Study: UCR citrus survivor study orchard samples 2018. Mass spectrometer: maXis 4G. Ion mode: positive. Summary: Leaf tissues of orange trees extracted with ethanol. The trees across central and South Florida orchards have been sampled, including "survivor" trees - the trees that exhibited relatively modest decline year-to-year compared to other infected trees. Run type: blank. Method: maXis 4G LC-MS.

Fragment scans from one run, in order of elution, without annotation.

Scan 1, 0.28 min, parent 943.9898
{"moz": [132.9863, 133.9823, 135.0046, 167.0980, 319.1871, 360.9106, 372.8263, 375.0664, 378.0755, 429.1810, 444.9704, 490.7263, 501.9417, 514.9687, 600.9559, 618.3125, 647.0272, 674.8165, 677.2635, 702.7513, 712.9032, 751.9624, 768.4037, 821.1905, 828.5264, 858.8801, 889.9314, 943.9925],
 "ab": [8, 5, 6, 5, 6, 7, 6, 6, 10, 5, 8, 6, 7, 7, 5, 6, 10, 6, 4, 8, 6, 4, 6, 9, 5, 9, 5, 100]}

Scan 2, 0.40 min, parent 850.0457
{"moz": [134.9992, 149.0176, 161.0196, 163.1252, 184.9694, 206.8992, 215.0699, 228.0707, 232.0622, 248.8884, 255.1437, 289.9263, 315.9105, 326.9464, 328.9612, 339.9326, 435.6653, 522.9121, 523.9658, 536.9452, 652.9853, 675.9791, 680.8973, 681.8080, 683.9628, 808.0063, 809.0015, 810.0187],
 "ab": [16, 15, 12, 10, 16, 12, 14, 16, 13, 11, 10, 11, 14, 11, 11, 10, 11, 10, 10, 12, 13, 16, 10, 16, 15, 100, 26, 12]}

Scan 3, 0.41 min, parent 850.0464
{"moz": [134.9914, 227.9187, 250.9044, 263.1968, 277.2121, 291.9337, 299.9369, 383.7392, 409.9396, 417.0736, 422.8358, 437.2248, 483.0255, 580.8073, 612.8373, 633.9018, 636.0473, 653.0140, 659.0896, 678.1111, 686.7810, 691.0264, 807.7036, 807.9990, 809.0232, 830.8618, 834.8953, 850.0557],
 "ab": [10, 10, 9, 12, 11, 11, 11, 9, 8, 13, 9, 9, 10, 9, 8, 10, 10, 8, 12, 15, 9, 8, 8, 100, 24, 12, 8, 23]}

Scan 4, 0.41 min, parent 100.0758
{"moz": [97.0258, 100.0743],
 "ab": [7, 100]}

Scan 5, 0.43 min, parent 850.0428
{"moz": [155.9832, 217.0878, 221.9447, 227.9144, 236.9590, 245.9360, 247.9286, 276.9705, 319.9395, 349.9636, 431.9512, 434.9207, 440.8232, 447.0002, 541.1524, 543.9701, 594.1936, 605.9720, 613.3681, 644.7659, 653.2912, 655.7592, 693.9918, 725.4376, 743.4087, 807.9419, 808.0106, 809.0067],
 "ab": [9, 9, 8, 8, 9, 6, 8, 9, 6, 8, 7, 7, 8, 8, 7, 13, 9, 12, 10, 7, 9, 9, 8, 10, 9, 8, 100, 33]}

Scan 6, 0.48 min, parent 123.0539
{"moz": [79.0157, 80.0496, 96.0791, 97.0283, 105.9565, 112.9918, 123.0534],
 "ab": [32, 16, 21, 20, 8, 13, 100]}

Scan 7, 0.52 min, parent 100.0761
{"moz": [88.0281, 90.9492, 97.0114, 97.0269, 100.0762],
 "ab": [9, 5, 6, 8, 100]}

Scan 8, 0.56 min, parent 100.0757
{"moz": [76.0147, 100.0757],
 "ab": [6, 100]}

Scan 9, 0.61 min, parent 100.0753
{"moz": [79.0177, 81.0326, 88.0219, 95.0075, 97.0272, 100.0751],
 "ab": [9, 7, 8, 11, 8, 100]}

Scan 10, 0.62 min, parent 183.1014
{"moz": [82.0234, 97.9693, 100.9910, 113.1024, 113.9634, 123.1195, 125.0987, 140.9728, 141.9588, 154.1243, 159.9693, 165.1205, 178.9889],
 "ab": [10, 38, 7, 6, 12, 19, 11, 9, 100, 9, 21, 7, 7]}

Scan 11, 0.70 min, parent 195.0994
{"moz": [82.0249, 84.9607, 94.0713, 111.0736, 127.0119, 133.0840, 135.0404, 137.0612, 148.9787, 153.9482, 167.0308, 167.0719, 176.0837, 176.9818, 177.1255, 191.0197, 195.0980],
 "ab": [13, 25, 13, 13, 10, 10, 19, 19, 17, 12, 10, 11, 19, 8, 4, 11, 100]}

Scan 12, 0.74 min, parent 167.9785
{"moz": [81.0392, 83.0501, 84.9603, 88.9522, 97.9913, 102.9691, 108.0027, 108.0467, 109.0437, 109.0625, 125.9882, 143.9944, 144.9995, 149.9666, 149.9864, 150.0896, 151.0943, 162.0129],
 "ab": [7, 8, 100, 9, 9, 11, 6, 11, 8, 9, 19, 17, 8, 7, 6, 8, 12, 8]}

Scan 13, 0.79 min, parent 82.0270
{"moz": [76.5150, 79.0210],
 "ab": [82, 100]}

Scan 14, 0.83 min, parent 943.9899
{"moz": [132.9929, 135.0027, 162.9998, 219.0722, 300.9906, 332.0415, 344.8556, 394.7641, 465.0097, 484.8258, 526.9524, 546.8339, 558.7537, 598.7887, 632.7399, 655.0226, 658.8296, 661.8810, 666.7402, 716.3539, 762.1902, 779.8198, 784.8176, 829.9325, 835.9233, 862.8502, 940.1535, 943.9929],
 "ab": [15, 12, 10, 12, 9, 11, 8, 12, 8, 9, 13, 8, 10, 10, 10, 13, 8, 16, 12, 10, 11, 7, 9, 8, 9, 9, 7, 100]}

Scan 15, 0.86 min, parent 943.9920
{"moz": [134.9989, 156.0283, 293.0430, 318.9265, 328.8312, 439.0866, 481.9144, 483.9302, 534.9615, 614.6861, 628.7526, 628.9124, 640.7732, 667.6553, 693.8712, 708.9226, 740.8669, 765.9664, 780.1674, 788.9933, 819.9538, 824.7336, 908.9254, 944.0007],
 "ab": [7, 8, 4, 10, 7, 6, 6, 9, 7, 14, 9, 8, 7, 5, 8, 5, 8, 4, 4, 8, 11, 8, 8, 100]}

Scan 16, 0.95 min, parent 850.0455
{"moz": [138.9855, 155.9768, 181.0803, 183.0995, 217.0797, 227.9169, 233.9793, 234.9102, 236.9530, 299.9253, 313.8573, 380.9617, 400.9097, 412.9215, 429.1664, 499.0458, 517.8813, 534.9349, 537.0370, 550.7729, 643.9166, 670.9614, 675.9666, 705.0209, 722.0270, 808.0029, 808.0879, 809.0044],
 "ab": [10, 8, 8, 7, 9, 9, 12, 9, 8, 16, 11, 8, 10, 10, 7, 10, 8, 7, 7, 8, 8, 7, 12, 14, 10, 100, 10, 10]}

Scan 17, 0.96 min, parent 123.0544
{"moz": [105.0321, 123.0552],
 "ab": [9, 100]}

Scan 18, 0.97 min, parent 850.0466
{"moz": [129.0519, 161.0214, 166.0289, 175.0319, 175.9850, 177.9870, 217.0835, 227.0908, 236.9506, 243.9377, 431.9387, 448.8222, 457.1657, 480.9276, 484.8583, 494.8975, 534.7300, 543.9346, 578.9414, 637.1840, 659.7012, 667.3466, 693.3481, 695.9998, 706.1710, 808.0005, 810.0020, 850.0501],
 "ab": [19, 16, 18, 22, 17, 15, 14, 15, 15, 18, 14, 13, 13, 13, 16, 13, 15, 19, 13, 16, 20, 14, 15, 17, 13, 100, 13, 55]}

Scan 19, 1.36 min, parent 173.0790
{"moz": [84.9595, 88.0060, 90.9574, 99.0016, 104.0105, 111.9808, 113.0936, 123.0243, 131.9687, 132.0048, 140.0000, 140.9484, 150.0120, 151.0168, 154.0929, 155.1034, 157.0921, 169.9521, 173.0809],
 "ab": [25, 10, 16, 14, 14, 4, 10, 14, 14, 25, 11, 11, 15, 12, 9, 15, 13, 14, 100]}

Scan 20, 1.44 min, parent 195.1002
{"moz": [97.0657, 97.9907, 115.0114, 126.0528, 133.1704, 135.0424, 151.0956, 152.9614, 159.0812, 163.0355, 178.0902, 179.1071, 195.0972],
 "ab": [8, 7, 16, 12, 4, 64, 10, 9, 9, 6, 13, 8, 100]}

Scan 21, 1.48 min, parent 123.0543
{"moz": [83.0189, 86.0011, 88.0226, 95.0835, 104.0094, 105.0699, 106.0313, 109.0266, 110.0335, 111.0457, 123.0547],
 "ab": [9, 8, 19, 11, 9, 7, 18, 21, 11, 10, 100]}

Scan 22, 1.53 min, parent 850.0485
{"moz": [175.0333, 243.0930, 245.9465, 246.9285, 330.0230, 388.9155, 411.9437, 423.0163, 436.9423, 481.1819, 491.0964, 571.1135, 579.3026, 589.9191, 592.9679, 610.8553, 617.0069, 672.9266, 699.9978, 720.8232, 745.3853, 776.0933, 791.7354, 808.0067, 809.0068, 809.0476, 844.8410, 850.0390],
 "ab": [26, 10, 8, 11, 7, 12, 11, 9, 7, 11, 13, 9, 12, 8, 8, 11, 7, 10, 10, 13, 10, 13, 9, 100, 21, 12, 9, 10]}

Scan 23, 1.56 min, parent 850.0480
{"moz": [147.0061, 175.0401, 180.9940, 203.0695, 217.0803, 245.9125, 246.9208, 311.0582, 328.8668, 332.0182, 354.9097, 379.8912, 392.8536, 431.9455, 458.9175, 498.8792, 560.9088, 713.2420, 739.4777, 744.6735, 748.8062, 755.9609, 767.9474, 776.8649, 788.9000, 807.9133, 808.0005, 808.9852],
 "ab": [17, 14, 15, 20, 19, 19, 12, 16, 15, 17, 17, 17, 19, 15, 14, 17, 15, 13, 13, 12, 13, 14, 12, 12, 14, 17, 100, 46]}

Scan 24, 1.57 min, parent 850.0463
{"moz": [175.9896, 188.9794, 189.0133, 236.9506, 276.8217, 282.9236, 294.9909, 299.9266, 337.9467, 338.8978, 389.3425, 414.0970, 447.8416, 468.9656, 508.0474, 538.0485, 589.9770, 626.9956, 639.9362, 672.9825, 675.9780, 701.4939, 707.9535, 728.9892, 805.9686, 808.0057, 809.0036, 850.0426],
 "ab": [12, 11, 16, 13, 13, 11, 10, 12, 15, 13, 19, 14, 13, 10, 15, 13, 11, 12, 17, 17, 11, 15, 17, 11, 11, 100, 20, 20]}

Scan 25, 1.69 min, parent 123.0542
{"moz": [79.0553, 88.0237, 101.0326, 113.9622, 114.9631, 123.0542],
 "ab": [17, 11, 14, 18, 4, 100]}

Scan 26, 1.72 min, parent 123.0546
{"moz": [88.0228, 109.0291, 115.9981, 123.0550],
 "ab": [56, 20, 13, 100]}

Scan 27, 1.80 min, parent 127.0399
{"moz": [79.0532, 84.9598, 97.9906, 108.0441, 109.0259, 110.0310, 111.0661, 127.0407],
 "ab": [5, 23, 16, 7, 12, 5, 4, 100]}

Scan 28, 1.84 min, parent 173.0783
{"moz": [84.9577, 88.0127, 99.0059, 105.9552, 110.9064, 113.9862, 128.0671, 132.0065, 133.0172, 143.9940, 146.0361, 149.9711, 150.0148, 151.0197, 155.1033, 166.1223, 173.0777],
 "ab": [51, 14, 13, 13, 10, 22, 10, 53, 9, 12, 14, 11, 100, 12, 10, 10, 77]}

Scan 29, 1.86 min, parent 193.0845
{"moz": [84.9624, 90.9419, 97.9919, 98.9858, 123.9688, 131.0715, 135.0436, 143.0344, 149.0718, 151.0756, 164.9303, 172.0583, 175.0975, 193.0852],
 "ab": [14, 20, 27, 38, 30, 23, 100, 27, 39, 27, 23, 25, 35, 38]}

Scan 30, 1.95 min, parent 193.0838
{"moz": [97.9902, 98.0584, 108.9885, 119.0871, 122.0160, 123.0423, 135.0459, 152.9595, 157.0848, 158.0724, 161.0230, 168.9808, 175.0375, 183.0908, 193.0832],
 "ab": [20, 22, 17, 19, 11, 17, 79, 16, 35, 12, 20, 12, 17, 11, 100]}
